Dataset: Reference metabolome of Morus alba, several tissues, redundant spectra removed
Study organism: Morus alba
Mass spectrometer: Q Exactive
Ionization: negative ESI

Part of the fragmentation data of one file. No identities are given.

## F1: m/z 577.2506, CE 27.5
STRONG, > 10 %: 59.013 71.013 73.028 85.028 89.023 101.023 113.023 119.034 149.045 191.055 205.123 517.272 535.276. WEAK, ≤ 10 %: 87.008 93.033 96.959 99.008 131.034 135.044 143.034 161.045 173.045.

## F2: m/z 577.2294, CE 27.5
STRONG, > 10 %: 59.013 71.013 73.028 91.054 109.028 135.044 191.055 355.155 577.229. WEAK, ≤ 10 %: 65.038 83.013 85.028 88.987 93.033 101.023 121.028 136.048 147.044 148.052 163.075 233.118 455.192.

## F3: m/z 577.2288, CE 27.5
STRONG, > 10 %: 91.054 109.028 135.044 251.129 373.165. WEAK, ≤ 10 %: 59.013 65.038 71.013 93.033 96.959 98.955 101.023 121.028 136.048 147.044 148.052 163.076 191.055 233.118 374.169 533.296 577.228.

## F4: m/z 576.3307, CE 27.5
STRONG, > 10 %: 59.013 78.958 80.964 224.069 277.217 502.294. WEAK, ≤ 10 %: 71.013 78.984 79.956 94.980 122.975 134.975 148.990 152.984 152.996 164.985 168.042 225.007 242.080 278.221 503.297.

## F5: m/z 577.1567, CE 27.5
STRONG, > 10 %: 59.013 71.013 73.028 101.023 109.028 121.029 135.044 137.024 149.023 171.102 311.093 314.104 341.233 424.140 533.167 534.174. WEAK, ≤ 10 %: 89.023 113.023 191.035 191.054 227.071 253.093.

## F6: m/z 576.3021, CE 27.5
STRONG, > 10 %: 61.987 277.217 278.221 279.224. WEAK, ≤ 10 %: 59.013 71.013 253.093 254.097 255.098 280.227.

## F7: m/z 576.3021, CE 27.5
STRONG, > 10 %: 61.987. WEAK, ≤ 10 %: 59.012 253.093 255.098 277.218 278.221 279.224 280.226.

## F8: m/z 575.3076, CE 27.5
STRONG, > 10 %: 59.013 71.013 73.028 85.028 101.023 113.023 371.244 515.286 533.297 575.307. WEAK, ≤ 10 %: 57.033 83.013 87.008 89.023 135.044 141.091 152.011 167.034 191.055 516.289 534.300 557.297.

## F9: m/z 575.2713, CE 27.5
STRONG, > 10 %: 59.013 71.013 73.028 83.013 85.028 89.023 101.023 113.023 161.045 371.207 533.260 575.271. WEAK, ≤ 10 %: 57.033 95.013 99.008 119.034 125.023 143.034 179.056 191.055 413.217 534.264.

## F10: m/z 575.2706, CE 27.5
STRONG, > 10 %: 59.013 71.013 73.028 85.028 89.023 101.023 113.023 119.034. WEAK, ≤ 10 %: 58.005 72.992 83.013 87.007 95.013 96.959 131.034 143.034 149.044 161.045 179.055 191.055 515.248 533.262.

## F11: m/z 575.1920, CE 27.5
STRONG, > 10 %: 59.012 65.039 67.018 91.054 109.028 121.029 135.044 151.039 153.018 173.059 175.075 177.055 191.055 201.091 271.061 355.119 381.097 447.144 465.154 557.182 558.185 575.193.

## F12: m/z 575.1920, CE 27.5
STRONG, > 10 %: 59.012 65.039 67.018 91.054 109.028 121.029 135.044 151.039 153.018 173.059 175.075 177.055 191.055 201.091 271.061 355.119 381.097 447.144 465.154 557.182 558.185 575.193.
